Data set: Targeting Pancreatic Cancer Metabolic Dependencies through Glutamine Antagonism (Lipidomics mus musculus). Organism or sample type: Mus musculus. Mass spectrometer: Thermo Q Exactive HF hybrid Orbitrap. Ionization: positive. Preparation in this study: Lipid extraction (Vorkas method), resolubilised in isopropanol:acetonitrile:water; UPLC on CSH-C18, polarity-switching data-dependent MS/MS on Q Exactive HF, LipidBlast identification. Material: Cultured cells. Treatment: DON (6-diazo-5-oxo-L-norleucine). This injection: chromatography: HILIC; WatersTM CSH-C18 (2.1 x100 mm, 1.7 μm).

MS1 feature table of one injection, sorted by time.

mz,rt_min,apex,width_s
789.546,11.69,2.4e4,17
906.607,11.71,2.6e4,9
911.562,11.71,1.6e4,9
845.607,11.71,1.5e4,12
702.543,11.73,1.7e4,12
760.629,11.76,1.1e5,8
788.543,11.78,4.7e4,17
737.640,11.78,1.8e4,8
804.590,11.80,2.1e4,9
614.587,11.82,1.6e4,9
678.543,11.84,1.3e5,10
712.526,11.84,3.9e4,10
700.525,11.84,1.9e4,8
907.528,11.84,1.4e4,17
729.591,11.86,4.5e4,10
880.591,11.86,3.4e4,17
885.546,11.86,2.5e4,14
752.559,11.86,1.3e4,8
674.512,11.86,1.2e4,10
463.130,11.86,1.2e4,9
873.584,11.89,3.1e4,10
771.573,11.89,2.5e4,18
751.572,11.89,1.7e4,6
788.558,11.91,5.2e4,9
863.564,11.91,1.5e4,17
874.484,11.93,8.6e4,12
731.554,11.93,2.5e4,13
918.541,11.93,2.4e4,9
505.449,11.93,2.3e4,96
981.444,11.93,1.7e4,8
825.501,11.93,1.7e4,12
895.567,11.93,1.7e4,14
896.466,11.93,1.5e4,9
732.202,11.93,1.5e4,13
613.555,11.93,1.5e4,14
732.902,11.93,1.3e4,14
661.529,11.93,1.3e4,9
890.611,11.93,1.3e4,17
836.538,11.95,9.7e4,10
755.037,11.95,8.0e4,8
790.606,11.95,7.4e4,10
770.569,11.95,4.0e4,19
924.491,11.95,3.4e4,12
830.522,11.95,3.4e4,13
982.449,11.95,1.9e4,13
743.543,11.95,1.8e4,12
868.492,11.95,1.7e4,9
912.524,11.95,1.7e4,12
1120.307,11.95,1.3e4,8
812.494,11.97,9.6e4,13
770.509,11.97,8.3e4,10
788.543,11.97,1.8e4,8
855.487,11.97,1.7e4,13
732.909,11.97,1.7e4,9
815.011,11.97,1.3e4,6
388.342,11.97,1.2e4,67
852.502,11.99,5.7e4,12
640.603,11.99,4.6e4,12
897.471,11.99,3.7e4,13
724.529,11.99,2.3e4,18
881.594,11.99,2.0e4,15
826.003,11.99,1.4e4,12
959.463,11.99,1.3e4,14
833.495,11.99,1.3e4,12
764.522,12.06,6.0e4,9
537.165,12.06,5.4e4,23
738.540,12.06,3.5e4,12
740.522,12.06,1.4e4,15
786.504,12.10,1.5e4,9
814.572,12.12,3.7e4,10
533.884,12.14,9.9e4,5
532.470,12.14,7.2e4,9
492.477,12.14,5.3e4,8
510.488,12.14,4.1e4,10
868.590,12.14,3.9e4,9
593.942,12.14,3.5e4,5
568.541,12.14,3.2e4,8
593.905,12.14,2.9e4,13
574.911,12.14,2.3e4,5
619.918,12.14,2.1e4,10
927.528,12.14,1.7e4,8
930.606,12.14,1.6e4,10
598.939,12.14,1.6e4,9
531.889,12.14,1.5e4,27
595.943,12.14,1.4e4,4
556.892,12.14,1.4e4,4
804.551,12.17,1.7e5,9
911.561,12.17,1.6e5,8
629.550,12.17,1.2e5,9
933.544,12.17,7.2e4,9
889.579,12.17,6.9e4,8
591.534,12.17,3.8e4,8
889.529,12.17,3.7e4,10
873.546,12.17,2.9e4,10
1018.521,12.17,1.8e4,9
851.564,12.17,1.6e4,10
895.528,12.17,1.4e4,8
1031.511,12.17,1.4e4,5
746.533,12.19,1.5e4,8
447.396,12.19,1.4e4,47
395.311,12.21,1.2e4,8
435.212,12.21,1.2e4,22
766.475,12.23,2.0e4,13
796.584,12.23,1.4e4,12
744.494,12.25,4.2e4,8
866.626,12.25,1.3e4,7
726.541,12.27,3.1e4,10
427.393,12.27,2.4e4,8
823.569,12.27,2.4e4,10
922.482,12.27,1.6e4,10
985.478,12.27,1.4e4,17
742.575,12.30,8.3e4,19
878.518,12.30,4.2e4,10
788.576,12.30,3.5e4,7
409.382,12.30,3.1e4,8
856.537,12.30,3.0e4,12
444.419,12.30,2.6e4,8
757.569,12.30,2.3e4,8
881.501,12.30,2.3e4,8
767.542,12.30,2.2e4,12
950.507,12.30,1.9e4,13
859.511,12.30,1.5e4,7
563.539,12.30,1.5e4,9
758.197,12.30,1.4e4,9
938.540,12.30,1.4e4,12
944.557,12.30,1.4e4,10
845.551,12.30,1.2e4,6
764.555,12.30,1.2e4,16
880.999,12.30,1.2e4,8
838.509,12.32,8.6e4,10
796.524,12.32,8.0e4,9
816.622,12.32,7.0e4,8
900.499,12.32,6.5e4,12
862.554,12.32,6.1e4,10
781.052,12.32,5.0e4,8
740.559,12.32,4.4e4,9
788.543,12.34,1.0e5,10
923.487,12.34,3.1e4,10
810.525,12.34,2.7e4,10
832.508,12.34,1.8e4,9
1007.460,12.34,1.4e4,13
758.939,12.34,1.3e4,10
834.501,12.36,1.4e4,16
544.457,12.38,4.6e4,9
880.590,12.38,4.0e4,9
603.534,12.38,3.6e4,8
537.915,12.38,3.2e4,5
812.519,12.38,3.0e4,9
885.546,12.38,2.3e4,9
619.919,12.38,2.1e4,10
554.905,12.38,1.8e4,13
553.893,12.38,1.6e4,14
598.939,12.38,1.4e4,13
556.892,12.38,1.4e4,21
790.537,12.40,1.2e5,14
714.543,12.40,3.5e4,9
736.527,12.40,2.0e4,9
907.528,12.40,1.2e4,10
754.574,12.42,9.1e4,9
740.522,12.45,2.1e4,9
782.570,12.45,1.8e4,8
768.590,12.47,2.7e4,10
830.566,12.49,1.4e5,18
915.544,12.49,2.9e4,18
893.548,12.49,1.4e4,16
814.559,12.51,5.6e4,12
849.585,12.51,5.0e4,17
756.541,12.51,3.6e4,12
871.566,12.51,3.2e4,13
836.539,12.51,3.2e4,12
840.516,12.51,2.9e4,12
812.494,12.51,2.4e4,10
852.502,12.51,1.8e4,10
820.507,12.51,1.5e4,10
888.525,12.51,1.2e4,14
776.543,12.53,7.8e4,10
730.574,12.53,7.2e4,10
792.611,12.53,5.2e4,12
798.525,12.53,3.4e4,8
351.250,12.53,2.9e4,26
589.555,12.53,2.8e4,12
770.509,12.53,2.2e4,22
866.611,12.53,1.3e4,14
748.527,12.55,3.3e4,17
917.549,12.55,1.8e4,9
520.311,12.55,1.5e4,12
752.556,12.55,1.4e4,8
717.590,12.55,1.4e4,12
455.188,12.58,1.6e5,12
491.259,12.58,1.5e5,10
873.585,12.58,5.9e4,8
895.567,12.58,4.3e4,9
613.555,12.58,3.4e4,8
890.611,12.58,2.8e4,8
720.553,12.60,1.3e5,10
597.936,12.60,9.2e4,9
555.889,12.60,8.5e4,10
533.884,12.60,6.5e4,9
578.905,12.60,4.5e4,10
593.905,12.60,3.3e4,9
